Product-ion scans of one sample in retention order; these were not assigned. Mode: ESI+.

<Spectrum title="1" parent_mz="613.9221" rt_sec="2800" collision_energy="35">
<peak_mz>297.7113 357.4427 358.1918 441.4819 444.4512 522.9988 568.3407 569.9145 575.7050 577.9725 591.8681 595.8738</peak_mz>
<height>21 12 57 18 34 46 15 78 24 21 18 100</height>
</Spectrum>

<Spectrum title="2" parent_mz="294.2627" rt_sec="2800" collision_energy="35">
<peak_mz>101.0895 123.0383 173.2538 180.9815 219.9373 230.1210 230.7626 248.5476 249.1725 252.9956 276.1922 276.9224</peak_mz>
<height>6 9 3 4 3 2 20 20 100 4 15 5</height>
</Spectrum>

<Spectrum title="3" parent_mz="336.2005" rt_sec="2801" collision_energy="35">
<peak_mz>115.0839 120.8657 123.0526 169.0542 172.7888 201.0350 251.2005 261.0555 276.0782 290.3013 291.0385 301.1904 318.2504 319.1105</peak_mz>
<height>25 10 83 24 15 13 29 10 12 17 22 17 100 24</height>
</Spectrum>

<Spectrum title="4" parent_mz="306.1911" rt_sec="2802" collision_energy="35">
<peak_mz>123.0728 125.0425 169.1744 187.0720 228.7701 243.1099 256.8873 260.2858 261.0524 264.9080 269.3192 276.1924 289.1902 300.3394</peak_mz>
<height>8 12 26 16 11 51 18 33 40 23 10 10 100 20</height>
</Spectrum>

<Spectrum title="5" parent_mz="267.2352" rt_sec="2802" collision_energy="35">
<peak_mz>94.9798 97.1111 122.9289 179.1469 192.8481 209.0805 211.0351 221.1183 225.8441 231.1422 235.0115 249.0942 250.1264 251.1105</peak_mz>
<height>9 7 8 13 8 25 11 9 7 17 28 100 25 23</height>
</Spectrum>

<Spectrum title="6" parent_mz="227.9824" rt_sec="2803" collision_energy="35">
<peak_mz>166.1716 169.0107 186.8897 193.0207 209.1787 210.0801</peak_mz>
<height>2 6 100 3 10 9</height>
</Spectrum>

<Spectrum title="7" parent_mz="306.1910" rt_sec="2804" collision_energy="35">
<peak_mz>115.1117 143.1700 180.9727 186.9932 243.1328 246.8289 257.2456 260.2135 261.0026 264.9941 270.2322 271.0237 288.1984 289.0081</peak_mz>
<height>11 11 13 65 30 34 20 50 11 30 20 28 100 94</height>
</Spectrum>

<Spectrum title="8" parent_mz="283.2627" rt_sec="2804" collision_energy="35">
<peak_mz>94.9392 109.0369 123.0835 135.0707 149.0634 162.9881 177.1207 209.0930 213.0858 227.1331 237.0048 241.2909 265.1735 267.1337</peak_mz>
<height>14 16 6 11 13 7 6 6 7 6 6 15 100 6</height>
</Spectrum>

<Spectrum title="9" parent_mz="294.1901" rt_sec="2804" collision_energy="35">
<peak_mz>100.9488 123.0230 181.0497 202.8378 230.7787 249.1136 252.8728 276.0998 276.9966</peak_mz>
<height>9 9 3 2 18 100 5 6 6</height>
</Spectrum>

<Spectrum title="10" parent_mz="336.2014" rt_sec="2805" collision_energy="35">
<peak_mz>115.0880 121.1515 123.0801 139.0623 168.9859 251.2303 261.0153 273.0159 276.0414 277.0454 290.8754 295.0302 318.2358 319.1060</peak_mz>
<height>30 19 100 16 25 32 32 22 29 34 62 56 57 28</height>
</Spectrum>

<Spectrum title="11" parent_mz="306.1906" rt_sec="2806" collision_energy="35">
<peak_mz>169.0511 174.9676 184.9896 186.8682 229.0810 243.1874 246.0998 260.1214 263.2904 264.2495 264.9750 270.9286 288.1754 289.0593</peak_mz>
<height>6 6 7 22 7 24 25 14 6 11 33 14 43 100</height>
</Spectrum>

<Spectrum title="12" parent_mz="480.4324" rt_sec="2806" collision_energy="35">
<peak_mz>184.8770 236.2413 347.8171 363.8654 386.2532 400.9705 421.3801 432.8184 434.1386 439.8615 456.2766 457.5340 461.9182 462.6882</peak_mz>
<height>21 16 38 91 58 14 44 37 43 28 34 18 66 100</height>
</Spectrum>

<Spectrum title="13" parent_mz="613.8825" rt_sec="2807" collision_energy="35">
<peak_mz>274.1220 281.0510 357.1202 398.9887 477.9146 542.4957 550.8625 572.6662 576.8403 595.1802</peak_mz>
<height>88 40 96 50 98 88 100 83 62 83</height>
</Spectrum>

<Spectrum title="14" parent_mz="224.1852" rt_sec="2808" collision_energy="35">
<peak_mz>165.0893 178.0423 182.8943 200.8956 206.9882 208.1150</peak_mz>
<height>5 2 83 5 100 14</height>
</Spectrum>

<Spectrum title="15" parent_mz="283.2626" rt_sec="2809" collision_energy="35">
<peak_mz>95.0037 97.0897 108.9826 121.1013 135.0999 149.1794 151.1901 155.1582 164.8764 177.1364 241.1262 247.1647 265.1378 267.0717</peak_mz>
<height>13 6 11 7 12 7 8 5 8 6 11 30 100 6</height>
</Spectrum>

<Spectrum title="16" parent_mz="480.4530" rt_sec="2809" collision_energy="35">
<peak_mz>247.0532 265.2572 305.7580 393.1571 396.7107 399.2012 402.1383 416.0641 427.3919 433.7183 435.1145 438.7431 444.2828 462.1084</peak_mz>
<height>27 15 15 27 13 29 20 17 21 17 33 17 24 100</height>
</Spectrum>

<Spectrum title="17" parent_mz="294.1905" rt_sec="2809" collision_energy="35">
<peak_mz>101.0415 123.0447 173.0503 181.1427 230.7905 249.0876 253.0568 275.9980 277.0076</peak_mz>
<height>4 6 2 3 19 100 8 19 6</height>
</Spectrum>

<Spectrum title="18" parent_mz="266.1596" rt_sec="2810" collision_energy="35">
<peak_mz>95.1309 97.0356 113.0844 121.0325 122.9443 134.1644 203.2244 220.0440 221.1363 224.8640 237.9209 248.0381 249.1097 251.0180</peak_mz>
<height>6 11 4 5 4 4 7 4 13 5 7 37 100 17</height>
</Spectrum>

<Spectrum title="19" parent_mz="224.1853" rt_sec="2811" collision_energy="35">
<peak_mz>165.0627 182.8658 200.8708 207.0092 208.0814</peak_mz>
<height>3 72 4 100 12</height>
</Spectrum>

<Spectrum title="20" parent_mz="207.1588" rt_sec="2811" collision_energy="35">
<peak_mz>88.9585 133.0286 145.0741 151.0626 161.0085 162.8750 165.9939 189.0574</peak_mz>
<height>22 60 36 100 4 2 2 10</height>
</Spectrum>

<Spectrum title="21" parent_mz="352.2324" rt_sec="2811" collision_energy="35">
<peak_mz>110.9737 112.9446 122.9328 179.0887 255.2602 277.8132 288.3431 288.9703 294.2686 311.0056 324.3693 334.2044 335.3035 343.2089</peak_mz>
<height>10 21 15 12 11 9 34 33 14 13 8 100 12 9</height>
</Spectrum>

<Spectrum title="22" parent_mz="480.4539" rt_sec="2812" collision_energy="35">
<peak_mz>215.1510 267.0613 291.7874 313.0681 365.4336 392.1400 399.4139 408.4388 427.1355 436.0422 445.2615 450.2249 462.2945 463.1709</peak_mz>
<height>37 14 16 24 22 15 16 27 18 43 24 37 100 24</height>
</Spectrum>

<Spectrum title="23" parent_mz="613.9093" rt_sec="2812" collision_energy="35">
<peak_mz>253.2816 373.1213 412.1284 481.2217 525.0505 548.9642 556.5540 595.8371</peak_mz>
<height>27 8 20 31 20 24 19 100</height>
</Spectrum>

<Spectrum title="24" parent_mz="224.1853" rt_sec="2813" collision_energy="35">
<peak_mz>177.9630 182.8355 200.8910 206.1494 207.0686 208.1356</peak_mz>
<height>3 83 4 6 100 10</height>
</Spectrum>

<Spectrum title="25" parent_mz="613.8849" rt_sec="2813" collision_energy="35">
<peak_mz>207.0153 283.3256 284.3225 340.9819 357.0900 549.8740 568.1806 575.9266 578.2513 586.6646 595.4094 596.1568 600.1017</peak_mz>
<height>23 34 49 54 32 82 43 54 52 100 51 40 51</height>
</Spectrum>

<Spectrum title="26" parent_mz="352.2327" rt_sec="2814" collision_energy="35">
<peak_mz>111.0893 123.0293 130.9886 136.9606 171.1887 220.0665 255.0837 288.7160 307.0315 310.7617 316.1240 324.3477 334.1955 343.2440</peak_mz>
<height>9 13 27 8 11 9 9 100 10 19 10 10 99 7</height>
</Spectrum>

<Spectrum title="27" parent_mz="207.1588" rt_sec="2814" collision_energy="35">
<peak_mz>89.0318 106.9780 119.0344 133.0806 144.9907 151.0049 189.1396</peak_mz>
<height>21 3 2 47 24 100 14</height>
</Spectrum>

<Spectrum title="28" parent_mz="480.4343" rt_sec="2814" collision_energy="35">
<peak_mz>197.9432 204.9761 287.0229 336.9867 401.2540 415.7974 416.9300 421.6952 423.7436 424.4420 445.0815 462.3128 463.2414 464.4327</peak_mz>
<height>12 8 18 8 10 11 8 30 29 10 17 100 31 22</height>
</Spectrum>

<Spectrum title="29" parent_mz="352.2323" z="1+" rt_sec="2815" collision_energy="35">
<peak_mz>113.0031 121.0519 123.0347 131.0978 155.1458 179.1777 255.0422 270.7868 288.7706 294.0966 311.1805 334.1111 335.0597 337.0301</peak_mz>
<height>17 10 28 7 7 11 13 8 74 7 7 100 17 8</height>
</Spectrum>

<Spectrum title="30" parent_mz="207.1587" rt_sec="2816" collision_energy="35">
<peak_mz>89.0021 100.9219 133.0695 145.0049 151.0332 166.1262 189.0657</peak_mz>
<height>21 2 52 33 100 3 13</height>
</Spectrum>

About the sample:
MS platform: LTQ-FT (Thermo Fisher Scientific)
Run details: a blank or control run
Study: LC-MS analysis of parsley
